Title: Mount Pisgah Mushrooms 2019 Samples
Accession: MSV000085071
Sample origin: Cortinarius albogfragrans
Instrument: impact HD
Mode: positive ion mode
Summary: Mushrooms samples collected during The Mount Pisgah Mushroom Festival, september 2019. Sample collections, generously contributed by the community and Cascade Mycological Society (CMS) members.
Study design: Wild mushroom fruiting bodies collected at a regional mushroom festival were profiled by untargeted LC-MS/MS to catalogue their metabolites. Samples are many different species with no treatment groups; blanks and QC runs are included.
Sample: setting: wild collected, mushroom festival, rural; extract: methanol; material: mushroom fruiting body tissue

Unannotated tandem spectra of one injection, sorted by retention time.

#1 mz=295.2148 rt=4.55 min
293.1986 / 100
293.2824 / 94
223.2007 / 40
151.0888 / 24
95.0571 / 19
153.1150 / 19
105.0430 / 18
137.0730 / 16
81.0399 / 14
121.0768 / 13
93.0406 / 13
147.0933 / 12
109.0741 / 11
133.0760 / 11
119.0591 / 10
91.0250 / 10
107.0592 / 10
79.0235 / 9
163.0905 / 8
135.0926 / 8
277.2031 / 7
161.1092 / 7
165.1072 / 7
145.0783 / 6
149.1100 / 6
83.0565 / 6
95.0209 / 5
224.2044 / 5
125.0700 / 5
131.0618 / 5
107.0220 / 4
117.0450 / 4
167.1300 / 4
97.0724 / 4
97.0359 / 4
278.2000 / 4

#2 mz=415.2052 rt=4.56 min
119.0597 / 100
135.0566 / 15
107.0581 / 11
186.1655 / 11
120.0630 / 10
91.0253 / 4
133.0406 / 4
144.0571 / 4
187.1690 / 3
269.1914 / 3

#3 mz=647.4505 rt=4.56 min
337.2250 / 100
335.2095 / 99
336.2127 / 22
338.2279 / 16
437.1872 / 8
645.4341 / 7
333.1940 / 5
225.1321 / 4
644.4429 / 3
391.2416 / 3
279.2173 / 3
600.4383 / 3
645.3546 / 2
355.2231 / 2
331.1779 / 2
293.1981 / 2

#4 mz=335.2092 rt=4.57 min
335.2086 / 100
287.1984 / 8
95.0573 / 7
145.0768 / 6
144.0588 / 5
319.2167 / 5
229.0600 / 5
131.0615 / 5
125.0709 / 5
195.0802 / 4
107.0576 / 4
264.1813 / 4
305.2095 / 4
137.0348 / 3
151.0985 / 3
123.0551 / 3
294.2308 / 3
333.1868 / 3
253.1795 / 3
179.1243 / 3
259.1942 / 3
291.2209 / 3
308.1534 / 3
135.0560 / 3
105.0413 / 2
121.0766 / 2
133.0747 / 2
79.0242 / 2
177.1081 / 2
81.0389 / 2
83.0540 / 2
261.2133 / 2
117.0441 / 2
109.0726 / 2
133.0515 / 2
93.0412 / 2

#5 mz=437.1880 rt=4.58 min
437.1880 / 100
405.3384 / 28
435.3525 / 24
434.3033 / 10
406.3447 / 10
235.2003 / 8
144.0592 / 7
351.1766 / 5
369.1924 / 5
435.2505 / 5
392.2533 / 5
369.2471 / 4
105.0440 / 4
93.0407 / 3
363.2353 / 3
124.0135 / 3
335.2067 / 3
335.2568 / 3
247.0722 / 3
165.1151 / 3
211.0471 / 3
403.3250 / 3
229.0597 / 3
219.1737 / 2
391.2195 / 2
109.0740 / 2
218.1730 / 2
261.0811 / 2
333.1595 / 2
419.2861 / 2
339.1653 / 2
303.1125 / 2
125.0696 / 2
420.2435 / 2
175.1289 / 2
364.2261 / 2

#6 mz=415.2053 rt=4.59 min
413.3098 / 100
271.2032 / 21
144.0576 / 18
119.0599 / 16
105.0414 / 12
299.2343 / 7
135.0574 / 5
186.1660 / 5
397.2858 / 4
272.2049 / 4
412.3207 / 3
353.1873 / 3
109.0739 / 3
106.0430 / 3
269.1909 / 3
107.0585 / 3
187.1675 / 3
412.2717 / 2
289.1816 / 2
145.0610 / 2
371.1993 / 2
137.0731 / 2
218.1739 / 2
357.1867 / 2

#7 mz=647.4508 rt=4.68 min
335.2091 / 100
333.1940 / 24
336.2131 / 21
318.2290 / 6
334.1979 / 6
349.2254 / 5
337.2199 / 4

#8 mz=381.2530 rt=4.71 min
379.3239 / 100
381.2528 / 26
265.2498 / 20
195.1672 / 12
309.2426 / 10
266.2527 / 4

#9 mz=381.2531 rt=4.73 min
379.3240 / 100
381.2526 / 52
309.2422 / 13
265.2495 / 7
195.1662 / 7
310.2456 / 2

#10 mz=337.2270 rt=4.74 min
337.2252 / 100
135.0560 / 37
319.2141 / 35
137.0358 / 32
320.2481 / 27
235.1533 / 22
123.0537 / 17
107.0588 / 15
263.1496 / 15
109.0384 / 14
335.2112 / 13
105.0420 / 11
177.1060 / 10
269.1909 / 9
165.0697 / 9
151.0523 / 8
179.1244 / 8
109.0734 / 7
291.2191 / 7
195.1208 / 7
149.0730 / 7
191.1254 / 7
321.2438 / 7
249.2134 / 6
85.0345 / 6
67.0217 / 6
153.1053 / 5
119.0593 / 5
121.0748 / 5
292.2482 / 5
133.0755 / 5
95.0577 / 5
163.0891 / 5
131.0589 / 5
318.2334 / 5
136.0602 / 5

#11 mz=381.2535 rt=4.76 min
379.3238 / 100
381.2534 / 44
309.2421 / 14
265.2516 / 7
195.1667 / 6
310.2464 / 3

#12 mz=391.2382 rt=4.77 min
251.2333 / 100
341.1989 / 95
144.0580 / 65
359.2096 / 47
391.2365 / 30
373.2242 / 18
342.2013 / 18
389.2829 / 15
360.2115 / 11
181.1496 / 8
374.2281 / 7
105.0426 / 7
319.2130 / 7
252.2357 / 6
355.2143 / 5
195.0957 / 5
131.0620 / 5
389.2414 / 4
320.2130 / 4
337.2053 / 4
121.0728 / 4
367.1722 / 3
164.1212 / 3
331.2083 / 3
349.1587 / 3
229.1097 / 3
161.1070 / 3
291.1975 / 3
331.1456 / 3
107.0208 / 3
303.2253 / 3
221.0833 / 3
293.1809 / 3
358.2012 / 3
145.0596 / 3
157.0763 / 3

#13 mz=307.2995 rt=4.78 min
307.2992 / 100
237.2164 / 22
167.1331 / 10
139.0882 / 5
238.2196 / 4
305.2886 / 3
235.2024 / 2
105.0425 / 2
81.0405 / 2
93.0413 / 2
165.1141 / 1
91.0253 / 1
210.2013 / 1
194.1593 / 1
180.1428 / 1
95.0570 / 1
83.0190 / 1
135.0568 / 1
133.0762 / 1
251.2321 / 1
125.0717 / 1
151.0924 / 1
119.0606 / 1
109.0728 / 1
131.0620 / 1
179.1361 / 1
147.0934 / 1
79.0246 / 1
107.0589 / 1
143.0605 / 1
121.0759 / 1
175.0914 / 1
138.0901 / 1
107.0229 / 1
81.0039 / 1
232.1160 / 1

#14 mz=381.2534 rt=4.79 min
381.2521 / 100
379.3238 / 17
379.2379 / 5
321.1721 / 3
144.0581 / 3
339.1822 / 3
237.2153 / 2
351.2437 / 2
309.2448 / 1
159.0971 / 1
263.1188 / 1
269.0815 / 1
245.1766 / 1
91.0254 / 1
337.1876 / 1
349.1488 / 1
209.0990 / 1
163.0908 / 1
360.2776 / 1
361.2303 / 1
228.0893 / 1
195.1661 / 1
322.1845 / 1
133.0782 / 1
240.1373 / 1
261.1326 / 1
123.0541 / 1
171.0787 / 1
175.0868 / 1
265.0890 / 1
379.1959 / 1
159.0620 / 1
213.1212 / 1
238.1258 / 1
125.0690 / 1
142.0598 / 1

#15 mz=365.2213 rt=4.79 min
365.2210 / 100
265.1267 / 22
266.1310 / 3
363.2079 / 2
233.0979 / 2
195.0783 / 2
333.1930 / 2
144.0573 / 2
363.3028 / 2
235.1138 / 1
362.3012 / 1
234.1039 / 1
318.2407 / 1
250.1655 / 1
149.0741 / 1
305.2858 / 1
347.2967 / 1
81.0407 / 1
267.0786 / 1
346.2224 / 1
218.1746 / 1
165.1181 / 1
285.0865 / 1
135.0935 / 1
176.1239 / 1
262.2379 / 1
351.2626 / 1
109.0405 / 1
169.0779 / 1
202.0877 / 1
148.0826 / 1
152.0584 / 1
319.2308 / 1
276.1466 / 1
281.1167 / 1
242.0648 / 1

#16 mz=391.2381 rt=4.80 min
144.0580 / 100
251.2335 / 55
248.2220 / 47
341.1999 / 37
389.2790 / 25
359.2110 / 20
145.0618 / 11
249.2250 / 11
388.2779 / 10
391.2357 / 9
342.2013 / 9
373.2235 / 8
252.2354 / 7
105.0416 / 7
360.2133 / 6
129.0464 / 3
117.0416 / 3
374.2285 / 3
119.0607 / 3
333.1631 / 3
389.2179 / 3
315.1497 / 3
262.1714 / 3
157.0788 / 3
91.0105 / 3
133.0764 / 2
173.0794 / 2
121.0761 / 2
373.2782 / 2
151.0899 / 2
181.1471 / 2
193.1048 / 2
331.2113 / 2
313.2004 / 2
303.2061 / 2
95.0535 / 2

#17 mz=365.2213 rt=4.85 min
365.2204 / 100
265.0624 / 15
283.0750 / 13
301.0830 / 13
239.0805 / 11
221.0686 / 11
265.1253 / 9
273.0882 / 8
257.0918 / 8
255.0780 / 6
163.0900 / 6
145.0773 / 5
348.2437 / 5
237.0653 / 5
247.0503 / 5
363.2045 / 5
111.0173 / 4
282.1983 / 4
218.1734 / 4
337.1588 / 4
363.2329 / 4
233.0990 / 4
284.0778 / 3
135.0920 / 3
285.0876 / 3
111.0519 / 3
107.0588 / 3
264.1832 / 3
185.0280 / 3
181.1072 / 3
258.0941 / 3
333.1992 / 3
241.0599 / 2
209.0309 / 2
349.2464 / 2
271.0733 / 2

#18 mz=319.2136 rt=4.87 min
251.2335 / 100
248.2220 / 80
181.1505 / 33
179.1224 / 31
249.2223 / 16
187.0920 / 16
317.1963 / 12
123.0552 / 12
188.0977 / 12
252.2361 / 9
189.0994 / 9
265.1661 / 8
319.2128 / 8
135.0571 / 7
163.1126 / 6
180.1386 / 5
317.2924 / 5
263.2366 / 5
131.0606 / 5
271.1915 / 5
172.0640 / 5
137.0718 / 5
138.0924 / 4
119.0591 / 4
301.2057 / 4
228.1330 / 4
265.2495 / 4
95.0556 / 4
177.1115 / 4
193.0232 / 4
109.0417 / 4
200.0991 / 3
105.0421 / 3
159.0951 / 3
166.1232 / 3
147.0571 / 3

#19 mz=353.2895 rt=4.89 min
353.2894 / 100
89.0125 / 18
263.2338 / 4
351.3282 / 4
283.2063 / 3
320.2843 / 2
265.2502 / 2
105.0425 / 2
235.2015 / 2
193.1513 / 1
249.2189 / 1
90.0151 / 1
195.1661 / 1
277.2525 / 1
221.1869 / 1
264.2362 / 1
305.2829 / 1
281.2468 / 1
266.2538 / 1
236.2049 / 1
281.1922 / 1
91.0096 / 1
152.1077 / 1
321.2859 / 1
284.2116 / 1

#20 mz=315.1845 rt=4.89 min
187.0921 / 100
199.0934 / 16
213.1097 / 16
171.0596 / 15
315.1841 / 11
188.0962 / 11
137.0352 / 10
145.0414 / 9
157.0434 / 7
227.1264 / 6
147.0572 / 6
209.1137 / 6
131.0604 / 5
269.1770 / 5
248.2227 / 4
173.0760 / 4
200.0974 / 3
143.0625 / 3
159.0961 / 3
117.0430 / 3
185.1137 / 3
214.1127 / 2
172.0647 / 2
171.0958 / 2
249.1342 / 2
147.0931 / 2
175.0908 / 2
173.1120 / 2

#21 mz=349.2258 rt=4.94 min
349.2263 / 100
263.2342 / 71
347.2466 / 31
89.0125 / 27
265.2487 / 16
193.1505 / 14
281.2462 / 13
347.2099 / 10
264.2368 / 8
195.1665 / 7
177.1063 / 6
151.1025 / 4
319.2130 / 4
333.1380 / 4
95.0565 / 4
221.1826 / 4
90.0155 / 3
119.0595 / 3
165.0684 / 3
125.0779 / 3
207.1702 / 3
105.0441 / 3
306.2441 / 3
123.0562 / 3
218.1760 / 3
152.0470 / 3
147.0928 / 3
280.1423 / 3
317.1972 / 2
179.1344 / 2
121.0744 / 2
217.1044 / 2
122.0579 / 2
279.2245 / 2
149.1102 / 2
161.1120 / 2

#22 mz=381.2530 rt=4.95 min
381.2527 / 100
335.1790 / 15
317.1672 / 7
353.1910 / 2
319.2099 / 2
336.1833 / 2
88.0819 / 2
318.1663 / 1
379.3228 / 1
361.2236 / 1
379.2343 / 1
379.2822 / 1
339.1762 / 1
105.0430 / 1
327.2567 / 1
337.1869 / 1
95.0573 / 1
224.1268 / 1
362.2247 / 1
186.1672 / 1
97.9398 / 1
354.2813 / 1
118.0542 / 1
349.2206 / 1
293.1965 / 1

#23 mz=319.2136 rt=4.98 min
248.2228 / 100
179.1231 / 88
319.2145 / 58
251.2336 / 56
181.1500 / 38
123.0551 / 37
317.1674 / 28
249.2233 / 26
262.2378 / 22
238.2380 / 19
135.0553 / 16
95.0565 / 15
109.0734 / 13
265.1660 / 11
81.0394 / 10
177.1078 / 10
110.9472 / 10
149.0733 / 9
107.0589 / 9
119.0593 / 9
109.0370 / 8
161.1086 / 8
105.0432 / 8
215.1283 / 8
133.0783 / 7
149.0988 / 7
145.0768 / 7
122.0476 / 7
128.9621 / 7
271.1926 / 7
180.1298 / 6
279.1819 / 6
173.1104 / 6
161.0731 / 6
159.0933 / 6
263.2421 / 6

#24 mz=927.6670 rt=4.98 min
353.1911 / 100
335.1800 / 97
631.4245 / 40
354.1945 / 20
336.1833 / 18
632.4287 / 17
341.1970 / 17
317.1682 / 10
337.1675 / 9
613.4142 / 6
633.4315 / 4
355.1956 / 3
371.2032 / 2
614.4172 / 2

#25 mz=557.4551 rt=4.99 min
557.4539 / 100
119.0596 / 16
95.0565 / 12
133.0768 / 12
161.1103 / 12
109.0743 / 11
317.2367 / 11
267.1065 / 11
175.1281 / 10
189.1449 / 10
81.0391 / 9
277.2043 / 9
445.3262 / 8
105.0421 / 8
131.0606 / 8
145.0772 / 8
135.0933 / 8
303.2224 / 8
375.3171 / 7
539.4430 / 7
279.2184 / 7
121.0755 / 7
123.0912 / 7
291.2197 / 7
149.1098 / 7
317.1965 / 6
137.1084 / 6
331.2515 / 6
147.0937 / 6
173.1100 / 6
163.1275 / 6
187.1280 / 6
305.2338 / 6
521.4341 / 6
159.0968 / 5
319.2516 / 5

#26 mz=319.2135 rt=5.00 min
248.2222 / 100
179.1225 / 46
123.0546 / 31
249.2252 / 26
319.2132 / 18
265.1664 / 17
251.2321 / 8
163.1142 / 7
149.0737 / 7
303.2258 / 7
262.2382 / 7
135.0561 / 7
181.1513 / 6
121.0745 / 6
95.0552 / 6
83.0563 / 4
265.2491 / 4
119.0595 / 3
191.1521 / 3
253.1733 / 3
150.1056 / 3
109.0373 / 3
133.0740 / 3
165.1151 / 3
110.0462 / 3
128.9645 / 3
176.1187 / 3
275.2202 / 3
155.0623 / 3
250.2273 / 3
233.1972 / 3
238.2357 / 2
317.1770 / 2
93.0423 / 2
159.0937 / 2
206.1733 / 2

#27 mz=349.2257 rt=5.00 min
349.2258 / 100
347.2071 / 10
347.3166 / 9
218.1690 / 7
161.0727 / 7
135.0558 / 6
283.1039 / 6
109.0711 / 6
263.2357 / 5
319.2180 / 5
165.0693 / 5
333.1401 / 5
207.0838 / 5
173.1096 / 5
181.1366 / 5
229.0590 / 5
290.1586 / 4
209.1317 / 4
347.2541 / 4
227.0403 / 4
91.0253 / 4
147.0923 / 4
330.1935 / 4
81.0382 / 4
219.1660 / 4
286.1837 / 4
193.1033 / 3
250.2123 / 3
205.1087 / 3
83.0547 / 3
115.0488 / 3

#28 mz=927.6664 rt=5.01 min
353.1920 / 100
335.1790 / 71
631.4234 / 42
595.4034 / 33
613.4135 / 32
341.1975 / 28
632.4287 / 21
354.1937 / 17
614.4161 / 15
336.1827 / 15
317.1679 / 14
467.3101 / 12
596.4069 / 11
371.2052 / 11
629.3589 / 7
633.4255 / 6
319.2130 / 5
337.2655 / 5
339.2797 / 4
337.1680 / 3
615.4246 / 3
484.2991 / 3
481.2985 / 2
597.4140 / 2
318.1709 / 2
355.1998 / 2

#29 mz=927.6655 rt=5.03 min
335.1795 / 100
353.1907 / 94
595.4025 / 50
613.4138 / 35
631.4245 / 34
317.1681 / 34
341.1967 / 30
596.4062 / 20
371.2021 / 20
336.1830 / 19
354.1944 / 19
632.4271 / 15
614.4171 / 14
318.1714 / 7
597.4075 / 4
372.2061 / 4
633.4295 / 3
615.4182 / 3
337.1833 / 3
355.1961 / 3

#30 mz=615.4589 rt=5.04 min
319.2136 / 100
320.2169 / 21
301.2019 / 17
302.2052 / 4
321.2196 / 2

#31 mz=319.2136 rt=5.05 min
179.1223 / 100
319.2126 / 81
123.0552 / 41
301.2032 / 24
135.0565 / 24
317.1691 / 22
265.1670 / 21
180.1271 / 10
159.0950 / 7
248.2176 / 7
177.1093 / 7
110.9499 / 6
133.0770 / 5
161.0763 / 5
149.0732 / 5
303.2200 / 5
119.0572 / 5
302.2050 / 5
109.0762 / 5
263.1498 / 5
137.0710 / 5
266.1695 / 4
145.0780 / 4
136.0596 / 4
231.1556 / 4
124.0599 / 4
93.0409 / 3
120.0575 / 3
165.1047 / 3
259.0860 / 3
109.0388 / 3
251.2353 / 3
160.0930 / 3
205.1370 / 3
220.1578 / 3
104.9729 / 3

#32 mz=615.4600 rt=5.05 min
319.2136 / 100
320.2170 / 20
301.2021 / 14
302.2057 / 3
321.2198 / 2

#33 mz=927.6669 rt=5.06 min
335.1795 / 100
353.1910 / 86
595.4025 / 35
341.1969 / 34
317.1679 / 30
631.4243 / 27
613.4136 / 25
336.1830 / 18
354.1943 / 17
596.4055 / 14
371.2025 / 11
632.4285 / 11
614.4167 / 10
318.1723 / 6
597.4102 / 3
337.1837 / 3
355.1958 / 3
633.4290 / 3
615.4211 / 2

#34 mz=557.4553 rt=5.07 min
557.4539 / 100
119.0599 / 11
277.2057 / 10
521.4318 / 9
145.0780 / 9
161.1111 / 9
95.0572 / 8
267.1060 / 8
149.1090 / 8
201.1451 / 7
401.3337 / 7
539.4396 / 7
540.4472 / 7
317.2363 / 7
121.0752 / 7
137.1085 / 7
175.1276 / 7
93.0420 / 7
133.0770 / 7
173.1120 / 6
109.0741 / 6
303.2187 / 6
105.0429 / 5
279.2188 / 5
473.3586 / 5
187.1282 / 5
125.0725 / 5
415.3488 / 5
123.0900 / 5
555.3795 / 5
135.0924 / 5
231.1958 / 5
131.0620 / 5
163.0899 / 5
293.2357 / 5
359.2880 / 5

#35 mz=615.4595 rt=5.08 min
319.2131 / 100
320.2182 / 21
301.2027 / 16
321.2267 / 9
343.2144 / 9
317.1947 / 7
361.2245 / 6
349.2263 / 5
347.2107 / 5
613.3925 / 4
335.2109 / 4
335.1770 / 4
302.2085 / 4
613.4398 / 4
612.3798 / 3
615.4666 / 3
612.4533 / 3
344.2251 / 3
322.2357 / 3
293.1950 / 3
144.0576 / 3
277.1606 / 2
345.2201 / 2
303.1861 / 2
318.2023 / 2
348.2073 / 2
211.0798 / 2
120.0561 / 2

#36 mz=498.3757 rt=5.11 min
236.1333 / 100
498.3750 / 87
480.3643 / 18
237.1369 / 13
481.3675 / 7
144.0790 / 6
495.3916 / 3

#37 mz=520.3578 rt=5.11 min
433.2869 / 100
434.2901 / 29
520.3572 / 20
417.2911 / 15
184.0535 / 5
418.2940 / 5
435.2936 / 4
461.2818 / 3

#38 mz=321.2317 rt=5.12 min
179.1231 / 100
123.0549 / 43
321.2317 / 23
265.1665 / 21
180.1269 / 10
109.0379 / 10
135.0564 / 7
95.0572 / 5
124.0586 / 4
266.1698 / 3
303.2200 / 3
193.1403 / 3
119.0602 / 3
137.0726 / 3
121.0754 / 2
81.0397 / 2

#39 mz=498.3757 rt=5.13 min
236.1338 / 100
498.3750 / 74
480.3649 / 15
237.1372 / 11
481.3675 / 6
495.3896 / 4
144.0786 / 4
496.3916 / 2
337.2617 / 2

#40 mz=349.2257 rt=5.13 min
349.2251 / 100
219.1779 / 4
249.1332 / 4
279.2655 / 3
105.0440 / 3
322.2671 / 3
347.3220 / 3
304.2521 / 2
319.2131 / 2
178.1363 / 2
262.1604 / 2
347.2077 / 2
147.0932 / 2
95.0577 / 2
332.2507 / 2
280.2762 / 1
218.1716 / 1
277.2465 / 1
235.1144 / 1
135.0553 / 1
209.1819 / 1
165.0246 / 1
208.0860 / 1
159.0937 / 1
271.1935 / 1
315.1979 / 1
